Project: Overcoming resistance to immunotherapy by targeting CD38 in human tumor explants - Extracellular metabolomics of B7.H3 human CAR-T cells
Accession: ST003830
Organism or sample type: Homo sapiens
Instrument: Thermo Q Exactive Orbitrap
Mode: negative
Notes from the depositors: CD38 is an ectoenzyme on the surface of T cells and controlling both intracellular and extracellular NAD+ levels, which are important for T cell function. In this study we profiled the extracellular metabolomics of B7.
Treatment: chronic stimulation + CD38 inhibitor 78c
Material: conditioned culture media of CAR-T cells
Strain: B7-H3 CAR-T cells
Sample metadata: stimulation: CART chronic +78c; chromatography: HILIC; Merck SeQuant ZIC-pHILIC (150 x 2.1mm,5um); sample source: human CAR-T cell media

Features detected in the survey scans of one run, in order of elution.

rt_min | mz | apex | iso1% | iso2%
5.50 | 329.051 | 2.9e5 | - | -
5.52 | 328.980 | 1.0e6 | - | -
5.52 | 165.040 | 7.4e5 | - | -
5.52 | 89.001 | 6.6e5 | - | -
5.52 | 96.970 | 3.9e5 | - | -
5.52 | 226.075 | 3.8e5 | - | -
5.52 | 303.071 | 3.4e5 | - | -
5.52 | 301.056 | 3.1e5 | - | -
5.52 | 327.984 | 2.9e5 | - | -
5.52 | 323.156 | 2.9e5 | - | -
5.52 | 281.150 | 2.7e5 | - | -
5.52 | 176.028 | 2.7e5 | - | -
5.53 | 103.015 | 1.7e6 | - | -
5.53 | 224.092 | 1.6e6 | 21 | -
5.53 | 158.082 | 1.2e6 | - | -
5.53 | 283.163 | 1.2e6 | - | -
5.53 | 257.030 | 9.8e5 | - | -
5.53 | 136.101 | 6.9e5 | - | -
5.53 | 463.035 | 6.5e5 | - | -
5.53 | 225.051 | 4.1e5 | - | -
5.53 | 207.077 | 3.7e5 | - | -
5.53 | 113.060 | 3.4e5 | - | -
5.53 | 463.072 | 3.0e5 | - | -
5.53 | 227.201 | 3.0e5 | - | -
5.53 | 357.046 | 2.9e5 | - | -
5.55 | 263.022 | 2.2e6 | 10 | -
5.55 | 130.049 | 1.1e6 | - | -
5.55 | 130.103 | 1.0e6 | - | -
5.55 | 130.069 | 7.6e5 | - | -
5.55 | 190.050 | 5.7e5 | - | -
5.55 | 258.920 | 4.6e5 | - | -
5.55 | 150.023 | 4.6e5 | - | -
5.55 | 240.028 | 4.4e5 | - | -
5.55 | 199.072 | 4.1e5 | - | -
5.55 | 127.003 | 3.9e5 | - | -
5.55 | 340.051 | 3.2e5 | - | -
5.57 | 130.080 | 2.5e6 | - | -
5.57 | 130.071 | 8.0e5 | - | -
5.57 | 260.049 | 4.1e5 | - | -
5.57 | 327.996 | 3.4e5 | - | -
5.59 | 130.105 | 7.2e5 | - | -
5.59 | 154.051 | 4.4e5 | - | -
5.59 | 130.113 | 4.0e5 | - | -
5.59 | 130.100 | 4.0e5 | - | -
5.59 | 221.154 | 3.4e5 | - | -
5.61 | 156.103 | 1.3e6 | - | -
5.61 | 242.139 | 1.1e6 | - | -
5.61 | 263.057 | 3.1e5 | - | -
5.61 | 238.127 | 3.0e5 | - | -
5.63 | 166.054 | 2.7e6 | - | -
5.63 | 89.021 | 2.6e6 | - | -
5.63 | 390.157 | 2.4e6 | - | -
5.63 | 198.149 | 2.3e6 | - | -
5.63 | 170.079 | 2.0e6 | - | -
5.63 | 217.052 | 2.0e6 | - | -
5.63 | 187.032 | 1.9e6 | - | -
5.63 | 123.056 | 1.9e6 | 10 | -
5.63 | 107.036 | 1.6e6 | - | -
5.63 | 188.048 | 1.5e6 | - | -
5.63 | 130.127 | 1.5e6 | - | -
5.63 | 98.024 | 1.4e6 | - | -
5.63 | 106.041 | 1.1e6 | - | -
5.63 | 139.051 | 1.0e6 | - | -
5.63 | 89.046 | 9.7e5 | - | -
5.63 | 169.098 | 9.3e5 | - | -
5.63 | 122.036 | 8.0e5 | - | -
5.63 | 162.960 | 8.0e5 | - | -
5.63 | 133.031 | 7.3e5 | - | -
5.63 | 274.073 | 6.4e5 | - | -
5.63 | 130.073 | 6.4e5 | - | -
5.63 | 304.052 | 6.0e5 | - | -
5.63 | 333.091 | 5.9e5 | - | -
5.63 | 203.036 | 5.7e5 | - | -
5.63 | 231.068 | 5.4e5 | - | -
5.63 | 216.056 | 4.9e5 | - | -
5.63 | 228.098 | 4.7e5 | - | -
5.63 | 269.094 | 3.7e5 | - | -
5.63 | 142.087 | 3.4e5 | - | -
5.63 | 323.106 | 3.0e5 | - | -
5.63 | 167.046 | 2.9e5 | - | -
5.63 | 255.062 | 2.8e5 | - | -
5.63 | 288.041 | 2.8e5 | - | -
5.63 | 88.004 | 2.8e5 | - | -
5.65 | 74.024 | 3.8e5 | - | -
5.67 | 194.905 | 1.2e6 | - | -
5.67 | 174.077 | 3.1e5 | - | -
5.69 | 89.047 | 7.0e5 | - | -
5.69 | 116.035 | 4.1e5 | - | -
5.73 | 201.057 | 1.8e6 | - | -
5.73 | 129.017 | 7.4e5 | - | -
5.74 | 228.931 | 5.0e5 | - | -
5.74 | 135.066 | 2.9e5 | - | -
5.76 | 198.954 | 5.3e5 | - | -
5.76 | 200.061 | 4.7e5 | - | -
5.80 | 89.022 | 2.7e6 | - | -
5.84 | 202.040 | 2.8e5 | - | -
5.86 | 128.071 | 6.9e5 | - | -
5.88 | 89.002 | 8.5e5 | - | -
5.88 | 149.994 | 4.0e5 | - | -
5.88 | 294.903 | 3.2e5 | - | -
